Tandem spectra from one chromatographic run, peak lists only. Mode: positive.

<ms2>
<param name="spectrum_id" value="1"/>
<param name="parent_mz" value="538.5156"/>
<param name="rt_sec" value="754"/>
<mzs>136.1176 147.1044 155.0813 284.2311 320.2942 321.2996 332.3152 371.3395 536.4822 538.5104</mzs>
<intensities>9 12 10 18 11 11 8 12 100 70</intensities>
</ms2>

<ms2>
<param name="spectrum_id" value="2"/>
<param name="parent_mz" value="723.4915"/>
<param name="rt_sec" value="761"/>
<mzs>439.2030 495.2669 496.2718 551.3279 552.3358 607.3914 663.4558 664.4637 685.4412 686.4411</mzs>
<intensities>23 80 44 47 22 30 100 58 44 25</intensities>
</ms2>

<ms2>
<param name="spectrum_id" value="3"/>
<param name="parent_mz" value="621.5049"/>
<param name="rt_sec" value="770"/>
<mzs>156.9995 242.9566 263.0251 359.3390 411.1479 577.3333 578.3395 579.3278 619.3875 621.5085</mzs>
<intensities>9 32 8 10 16 9 9 11 20 100</intensities>
</ms2>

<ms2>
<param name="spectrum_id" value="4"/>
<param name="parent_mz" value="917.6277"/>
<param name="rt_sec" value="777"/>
<mzs>277.1060 305.1090 351.1134 633.3608 857.6302 859.6086 913.6938 914.6618 915.6735 917.6296</mzs>
<intensities>13 12 22 10 19 11 16 16 29 100</intensities>
</ms2>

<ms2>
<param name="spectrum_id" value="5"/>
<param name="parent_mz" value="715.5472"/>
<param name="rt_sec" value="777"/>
<mzs>647.5364 648.5613 713.5214 713.6034 713.9952 715.5461</mzs>
<intensities>5 7 8 8 9 100</intensities>
</ms2>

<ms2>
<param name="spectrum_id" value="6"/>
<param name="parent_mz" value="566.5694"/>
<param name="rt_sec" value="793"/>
<mzs>215.1672 282.2844 305.2967 310.3064 311.3191 331.3061 426.3925 551.5269 553.5459 563.5281</mzs>
<intensities>11 12 15 29 9 25 8 9 100 34</intensities>
</ms2>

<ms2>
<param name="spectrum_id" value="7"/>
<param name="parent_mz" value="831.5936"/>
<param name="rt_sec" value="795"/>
<mzs>184.0700 247.1046 719.4680 720.4669 721.4706 830.0175 830.0774 831.5942</mzs>
<intensities>4 5 20 10 4 5 4 100</intensities>
</ms2>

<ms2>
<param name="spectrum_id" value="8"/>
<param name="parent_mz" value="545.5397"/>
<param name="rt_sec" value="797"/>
<mzs>305.2964 306.2953 318.3009 331.3086 478.4326 527.5294 528.5323 529.5316 543.3865 545.5416</mzs>
<intensities>49 14 8 7 8 65 28 10 10 100</intensities>
</ms2>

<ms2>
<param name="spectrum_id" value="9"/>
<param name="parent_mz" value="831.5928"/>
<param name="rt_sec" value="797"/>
<mzs>512.4802 607.3449 639.7585 645.3998 719.4699 720.4701 773.5923 828.3781 831.5942</mzs>
<intensities>4 3 4 4 9 6 3 3 100</intensities>
</ms2>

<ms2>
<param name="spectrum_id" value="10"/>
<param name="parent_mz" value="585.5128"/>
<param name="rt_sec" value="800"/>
<mzs>171.0923 397.3467 449.3862 450.3938 477.4140 491.4305 517.4500 518.4545 519.4683 585.5128</mzs>
<intensities>11 8 29 10 13 11 25 28 9 100</intensities>
</ms2>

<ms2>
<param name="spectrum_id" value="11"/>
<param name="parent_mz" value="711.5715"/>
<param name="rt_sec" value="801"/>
<mzs>439.7428 707.4462 708.5892 708.7354 710.0284 711.5758</mzs>
<intensities>7 4 5 4 4 100</intensities>
</ms2>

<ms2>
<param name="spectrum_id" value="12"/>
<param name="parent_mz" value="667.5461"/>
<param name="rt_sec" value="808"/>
<mzs>165.0991 664.4299 667.5527</mzs>
<intensities>8 6 100</intensities>
</ms2>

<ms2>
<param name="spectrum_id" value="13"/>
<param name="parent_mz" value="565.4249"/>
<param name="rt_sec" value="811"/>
<mzs>282.2773 310.3067 331.2986 358.3388 371.3528 439.3917 562.3903 563.3682 563.5233 565.4250</mzs>
<intensities>14 12 8 8 11 9 7 8 25 100</intensities>
</ms2>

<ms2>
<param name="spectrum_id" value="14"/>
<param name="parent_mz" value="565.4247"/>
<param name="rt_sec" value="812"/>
<mzs>292.2464 310.3108 319.3114 331.3137 345.3291 371.3355 562.4009 563.5283 565.4239</mzs>
<intensities>4 13 6 5 4 5 5 25 100</intensities>
</ms2>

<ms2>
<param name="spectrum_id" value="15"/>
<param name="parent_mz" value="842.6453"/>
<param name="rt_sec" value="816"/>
<mzs>235.0982 261.0757 279.0917 604.4495 673.4557 733.5009 734.4859 734.5204 785.5884 842.6462</mzs>
<intensities>64 22 89 25 44 64 34 27 36 100</intensities>
</ms2>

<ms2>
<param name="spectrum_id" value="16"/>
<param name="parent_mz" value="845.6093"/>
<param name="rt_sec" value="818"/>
<mzs>279.0878 297.0963 673.4711 675.4861 734.4873 785.5872 786.5900 842.6379 843.6556 845.6096</mzs>
<intensities>23 10 5 5 7 12 6 12 7 100</intensities>
</ms2>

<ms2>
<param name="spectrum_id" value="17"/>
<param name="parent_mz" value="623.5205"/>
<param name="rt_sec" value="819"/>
<mzs>309.2777 359.3374 511.4890 525.4644 526.4836 581.5663 607.5896 609.5809 621.4155 623.5171</mzs>
<intensities>5 4 3 4 5 3 11 4 5 100</intensities>
</ms2>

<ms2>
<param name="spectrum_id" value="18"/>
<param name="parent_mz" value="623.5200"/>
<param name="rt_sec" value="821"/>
<mzs>141.1284 193.1165 266.2876 525.4828 566.2968 607.5945 608.5972 623.5208</mzs>
<intensities>3 4 3 4 2 8 3 100</intensities>
</ms2>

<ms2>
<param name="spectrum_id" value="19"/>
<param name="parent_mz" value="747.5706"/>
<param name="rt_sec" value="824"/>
<mzs>505.3182 521.3113 523.3161 635.4467 636.4470 693.3466 709.3812 743.5601 745.5573 747.5760</mzs>
<intensities>10 9 10 20 13 9 19 13 19 100</intensities>
</ms2>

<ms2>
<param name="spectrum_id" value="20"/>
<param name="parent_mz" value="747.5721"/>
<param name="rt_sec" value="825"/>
<mzs>505.3242 523.3282 555.3947 635.4470 636.4465 637.4556 709.3872 710.3699 745.5591 747.5744</mzs>
<intensities>9 15 7 27 9 7 19 9 10 100</intensities>
</ms2>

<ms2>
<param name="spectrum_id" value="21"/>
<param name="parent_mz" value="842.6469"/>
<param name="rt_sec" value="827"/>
<mzs>207.1058 233.0796 235.0994 279.0858 297.1007 673.4656 733.4840 734.4916 785.5891 842.6460</mzs>
<intensities>32 21 19 100 52 32 33 20 57 35</intensities>
</ms2>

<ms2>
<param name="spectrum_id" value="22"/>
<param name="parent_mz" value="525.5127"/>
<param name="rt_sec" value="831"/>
<mzs>136.1005 260.2298 288.2564 303.2774 316.2907 317.2975 370.2504 441.4146 508.4903 525.5135</mzs>
<intensities>6 9 6 11 5 7 5 5 6 100</intensities>
</ms2>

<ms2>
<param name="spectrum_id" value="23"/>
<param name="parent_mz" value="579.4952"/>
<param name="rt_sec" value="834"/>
<mzs>268.2966 525.3268 577.3834 579.4939</mzs>
<intensities>5 4 5 100</intensities>
</ms2>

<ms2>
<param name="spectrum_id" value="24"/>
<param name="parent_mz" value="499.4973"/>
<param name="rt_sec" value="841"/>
<mzs>261.2428 266.7085 290.2728 304.2932 331.3098 499.4995</mzs>
<intensities>5 7 7 7 10 100</intensities>
</ms2>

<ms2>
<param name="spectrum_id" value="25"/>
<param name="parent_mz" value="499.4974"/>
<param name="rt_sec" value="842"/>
<mzs>121.0888 150.1141 262.2289 273.2010 277.2640 303.2802 306.3078 322.2444 331.3123 499.5014</mzs>
<intensities>4 6 4 5 5 4 7 5 6 100</intensities>
</ms2>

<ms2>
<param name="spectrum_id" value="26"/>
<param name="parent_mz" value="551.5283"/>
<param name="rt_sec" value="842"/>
<mzs>316.2917 331.3099 357.3308 385.2196 414.3869 453.4369 467.4338 548.5003 549.5034 551.5308</mzs>
<intensities>14 11 9 8 8 9 8 20 24 100</intensities>
</ms2>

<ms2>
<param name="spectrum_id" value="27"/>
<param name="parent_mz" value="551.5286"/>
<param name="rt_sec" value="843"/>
<mzs>135.0894 161.1076 314.2701 331.3081 357.3288 383.3351 453.4205 548.4988 549.5066 551.5262</mzs>
<intensities>5 5 4 4 4 4 4 18 5 100</intensities>
</ms2>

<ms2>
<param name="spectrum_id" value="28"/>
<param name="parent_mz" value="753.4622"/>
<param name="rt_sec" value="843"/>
<mzs>129.9892 209.0730 228.1915 709.3746 710.3729 711.3760 712.3679 722.2180 751.6052 753.4645</mzs>
<intensities>10 8 7 16 8 13 12 7 8 100</intensities>
</ms2>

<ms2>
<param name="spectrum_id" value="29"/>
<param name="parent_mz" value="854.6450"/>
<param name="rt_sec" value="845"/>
<mzs>122.0959 519.2722 630.3958 742.5211 743.5152 744.5245 749.5663 851.8031 854.6469</mzs>
<intensities>18 5 11 9 9 5 6 5 100</intensities>
</ms2>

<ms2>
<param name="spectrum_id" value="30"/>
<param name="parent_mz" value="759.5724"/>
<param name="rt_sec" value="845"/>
<mzs>346.3146 535.3192 535.3533 607.5904 647.4503 648.4445 649.4598 755.6044 756.4671 759.5710</mzs>
<intensities>6 11 7 8 16 13 6 9 7 100</intensities>
</ms2>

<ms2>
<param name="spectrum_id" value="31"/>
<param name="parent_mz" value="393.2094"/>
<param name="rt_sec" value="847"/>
<mzs>177.1269 319.1337 391.1759 391.2746 393.2094</mzs>
<intensities>5 7 6 9 100</intensities>
</ms2>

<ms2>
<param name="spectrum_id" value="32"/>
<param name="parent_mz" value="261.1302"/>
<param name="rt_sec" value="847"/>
<mzs>129.0639 149.0997 164.1079 259.1161 261.1315</mzs>
<intensities>7 7 7 10 100</intensities>
</ms2>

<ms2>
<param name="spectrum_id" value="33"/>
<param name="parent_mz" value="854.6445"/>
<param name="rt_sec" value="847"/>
<mzs>122.0964 265.9664 322.7087 612.3790 742.5211 743.5248 744.5275 854.6500</mzs>
<intensities>10 5 8 5 18 14 5 100</intensities>
</ms2>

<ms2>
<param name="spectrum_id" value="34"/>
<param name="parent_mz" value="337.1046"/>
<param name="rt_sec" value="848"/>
<mzs>177.1344 334.1696 335.3340 337.1069</mzs>
<intensities>7 8 7 100</intensities>
</ms2>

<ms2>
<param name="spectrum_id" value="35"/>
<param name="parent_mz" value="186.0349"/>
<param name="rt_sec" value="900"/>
<mzs>102.9944 119.0293 121.0080 139.0230 145.0072 146.0149 163.0185 164.0201 165.0196 181.0293</mzs>
<intensities>17 5 10 12 100 5 75 7 5 17</intensities>
</ms2>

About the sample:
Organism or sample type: Tunicata
Instrument: Bruker Maxis qTOF
Study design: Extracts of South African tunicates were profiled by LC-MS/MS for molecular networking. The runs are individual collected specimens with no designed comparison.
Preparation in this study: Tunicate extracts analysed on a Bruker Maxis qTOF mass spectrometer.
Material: tunicate extract
Method: Bruker Maxis qTOF
Setting: South Africa marine collection
Data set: South African Tunicate Collection
Tags: Tunicates
